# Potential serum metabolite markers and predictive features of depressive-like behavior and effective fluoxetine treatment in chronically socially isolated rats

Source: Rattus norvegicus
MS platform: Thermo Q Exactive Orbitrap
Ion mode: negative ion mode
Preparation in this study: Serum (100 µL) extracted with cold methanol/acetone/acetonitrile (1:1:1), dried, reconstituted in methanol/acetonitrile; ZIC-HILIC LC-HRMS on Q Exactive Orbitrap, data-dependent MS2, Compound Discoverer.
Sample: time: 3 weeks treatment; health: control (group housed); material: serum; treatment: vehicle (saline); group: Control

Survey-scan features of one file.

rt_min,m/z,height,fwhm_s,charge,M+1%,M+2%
6.74,173.0939,1.3e5,13,-,-,-
6.74,447.0931,8.5e4,16,-,-,-
6.74,168.0345,8.5e4,13,-,-,-
6.74,187.8617,7.5e4,13,-,-,-
6.74,808.5499,6.4e4,13,1,39,-
6.74,197.0132,5.9e4,16,-,-,-
6.74,146.9671,5.4e4,13,-,-,-
6.74,792.5551,4.9e4,16,-,-,-
6.74,157.0125,3.9e4,43,-,-,-
6.74,119.9482,3.8e4,26,-,-,-
6.74,535.1813,3.0e4,10,-,-,-
6.74,88.0046,2.8e4,59,-,-,-
6.74,281.0846,2.7e4,16,-,-,-
6.74,332.0445,2.6e4,16,-,-,-
6.74,140.0113,2.3e4,26,-,-,-
6.74,217.9768,1.6e4,136,-,-,-
6.74,820.5855,1.2e4,16,-,-,-
6.79,197.8085,2.3e5,10,-,-,-
6.79,168.9821,2.2e5,26,-,-,-
6.79,195.8114,1.7e5,10,-,-,-
6.79,199.8056,1.0e5,10,-,-,-
6.79,162.0418,1.0e5,13,-,-,-
6.79,189.8587,6.0e4,20,-,-,-
6.79,182.9975,5.5e4,16,-,-,-
6.79,780.5191,4.0e4,16,-,-,-
6.79,247.0826,3.0e4,16,-,-,-
6.79,186.0461,2.8e4,13,-,-,-
6.79,96.9610,2.8e4,29,-,-,-
6.79,342.0828,2.1e4,13,-,-,-
6.79,305.0809,1.7e4,13,-,-,-
6.85,748.5292,4.7e5,10,1,49,-
6.85,778.5759,2.6e5,10,1,47,-
6.85,774.5444,2.5e5,13,-,-,-
6.85,266.0703,2.2e5,13,-,-,-
6.85,776.5599,1.7e5,10,1,47,-
6.85,341.1200,1.5e5,13,-,-,-
6.85,326.0881,1.2e5,13,-,-,-
6.85,203.0376,1.2e5,16,-,-,-
6.85,151.0622,6.0e4,10,-,-,-
6.85,806.6064,5.5e4,10,-,-,-
6.85,784.5502,4.1e4,13,-,-,-
6.85,362.0881,3.1e4,27,-,-,-
6.85,314.1013,2.7e4,17,-,-,-
6.85,219.0321,2.2e4,43,-,-,-
6.85,164.0476,1.4e4,90,-,-,-
6.85,136.8928,1.4e4,33,-,-,-
6.90,445.0775,3.5e5,13,-,-,-
6.90,722.5135,2.6e5,13,1,52,-
6.90,746.5132,1.7e5,10,-,-,-
6.90,158.0832,1.3e5,20,1,8,-
6.90,142.9832,5.1e4,13,-,-,-
6.90,234.1349,3.9e4,17,-,-,-
6.90,369.0826,3.9e4,20,-,-,-
6.90,162.0569,3.8e4,20,-,-,-
6.90,284.1382,3.4e4,20,-,-,-
6.90,185.1190,1.1e4,40,-,-,-
6.96,766.5397,3.8e5,13,1,48,-
6.96,179.0028,2.6e5,13,-,-,-
6.96,883.5346,2.2e5,13,1,56,-
6.96,657.2544,1.6e5,13,2,67,-
6.96,871.5348,1.3e5,17,1,53,-
6.96,98.3982,9.6e4,10,-,-,-
6.96,293.1756,7.9e4,37,-,-,-
6.96,194.9975,7.7e4,13,-,-,-
6.96,881.5176,3.0e4,10,-,-,-
6.96,394.1539,1.6e4,46,-,-,-
6.96,138.0936,1.6e4,13,-,-,-
6.96,392.1381,1.6e4,20,-,-,-
6.96,228.9814,1.3e4,17,-,-,-
6.96,82.9464,8.8e3,27,-,-,-
7.02,214.9744,3.5e5,13,2,15,-
7.02,738.5083,2.5e5,13,1,50,-
7.02,428.9589,2.2e5,17,-,-,-
7.02,268.0376,1.9e5,13,-,-,-
7.02,764.5238,9.1e4,23,1,54,-
7.02,349.0022,8.7e4,13,-,-,-
7.02,459.0932,6.5e4,13,-,-,-
7.02,313.0928,4.3e4,10,-,-,-
7.02,165.0201,3.6e4,17,-,-,-
7.02,781.5954,2.1e4,13,-,-,-
7.02,223.1109,2.0e4,20,-,-,-
7.02,254.0724,1.9e4,20,-,-,-
7.02,159.8878,1.2e4,17,-,-,-
7.02,161.0230,1.1e4,23,-,-,-
7.02,160.0448,9.4e3,27,-,-,-
7.07,861.5501,4.9e5,17,1,43,15
7.07,75.0089,1.8e5,73,-,-,-
7.07,740.5225,1.7e5,13,1,41,-
7.07,311.0771,1.3e5,20,-,-,-
7.07,268.9971,8.3e4,13,-,-,-
7.07,752.5571,8.0e4,20,1,44,22
7.07,332.0444,5.8e4,10,-,-,-
7.07,509.2883,5.4e4,13,-,-,-
7.07,549.1610,5.3e4,20,1,34,-
7.07,700.5289,3.2e4,13,-,-,-
7.07,299.0772,3.1e4,20,-,-,-
7.07,726.5443,2.3e4,13,-,-,-
7.07,725.5311,2.1e4,17,-,-,-
7.07,98.9078,1.7e4,47,-,-,-
7.07,240.9790,1.4e4,63,-,-,-
